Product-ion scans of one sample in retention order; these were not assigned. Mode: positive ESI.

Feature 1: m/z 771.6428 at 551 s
> 15 %: 711.5663 / 771.6490 / 369.3529 | ≤ 15 %: 713.5957 / 713.5711 / 769.0764 / 325.2018 / 754.5288 / 656.5509 / 753.5527 / 713.5413 / 59.0625 / 736.6512 / 709.5348 / 656.5795 / 82.9464 / 59.0719 / 161.1305

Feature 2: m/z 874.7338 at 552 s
> 15 %: 601.5161 / 575.5021 / 577.5176 | ≤ 15 %: 857.7555 / 603.5311 / 576.5045 / 184.0728 / 600.5074 / 839.7314 / 165.0910 / 263.2376 / 265.2529

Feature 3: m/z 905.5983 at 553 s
> 15 %: 711.5677 / 905.5977 | ≤ 15 %: 217.0181 / 343.2234

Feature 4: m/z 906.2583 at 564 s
> 15 %: 906.2596 / 429.0850 / 606.5441 | ≤ 15 %: 355.0674 / 341.0188 / 604.5321 / 591.5438 / 221.0832 / 605.5452 / 603.5157 / 281.0501 / 147.0649 / 623.5031 / 603.5851 / 601.5317 / 577.5270 / 902.7066 / 295.1009

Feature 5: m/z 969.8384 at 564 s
> 15 %: 969.8340 / 184.0739 | ≤ 15 %: 685.5615 / 966.7827 / 651.5279 / 951.8362 / 603.5417 / 909.7983

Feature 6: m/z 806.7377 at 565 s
> 15 %: 806.7398 / 502.4980 | ≤ 15 %: 264.2691 / 184.0748 / 509.4589 / 743.4631 / 746.6213 / 788.6824 / 721.5046 / 721.4713 / 771.6423 / 747.4836 / 280.2687 / 121.1035 / 804.2740 / 491.4088 / 547.4732 / 550.4284

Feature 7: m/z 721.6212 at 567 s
> 15 %: 721.6250 / 580.5366 | ≤ 15 %: 59.0647 / 451.2195 / 704.5933 / 451.2491 / 382.3539 / 606.5607 / 184.0745 / 424.3794 / 423.3847 / 381.3489

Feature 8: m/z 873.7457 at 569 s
> 15 %: 576.5060 / 575.5033 / 600.5068 / 856.7450 / 599.5021 / 574.4976 | ≤ 15 %: 602.5223 / 601.5196 / 617.5106 / 591.4911 / 573.4890 / 444.3852 / 577.5217 / 578.5218 / 616.5033 / 428.3671 / 263.2362 / 603.5298

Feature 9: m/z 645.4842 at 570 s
> 15 %: 645.4857 | ≤ 15 %: 197.0792 / 587.1508 / 263.1300 / 197.0859

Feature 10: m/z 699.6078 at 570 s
> 15 %: 699.6049 / 397.3838 | ≤ 15 %: 579.5400 / 601.5146 / 303.2330 / 677.4956 / 147.1168 / 447.2561 / 189.1632 / 697.2516 / 257.2282 / 215.1782 / 395.3632 / 123.1187 / 165.0884 / 369.3486 / 135.1161 / 397.4117

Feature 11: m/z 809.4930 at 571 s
> 15 %: 809.4926 / 615.1761 / 571.1823 / 614.1836 | ≤ 15 %: 626.5200 / 184.0740 / 556.1852 / 796.7087 / 185.0787 / 750.5285 / 556.1620 / 617.1789 / 616.1946

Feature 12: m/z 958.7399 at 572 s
> 15 %: 958.7502 / 647.5013 | ≤ 15 %: 853.7334 / 647.5367 / 941.7197 / 853.6880 / 59.0650 / 659.6148 / 639.5255 / 637.4510 / 626.5217 / 623.4924 / 605.5540 / 637.4813 / 601.5184 / 925.7304 / 821.4849

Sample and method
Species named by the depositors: Homo sapiens/Rattus norvegicus
Sample: method: QTOF positive mode
Title: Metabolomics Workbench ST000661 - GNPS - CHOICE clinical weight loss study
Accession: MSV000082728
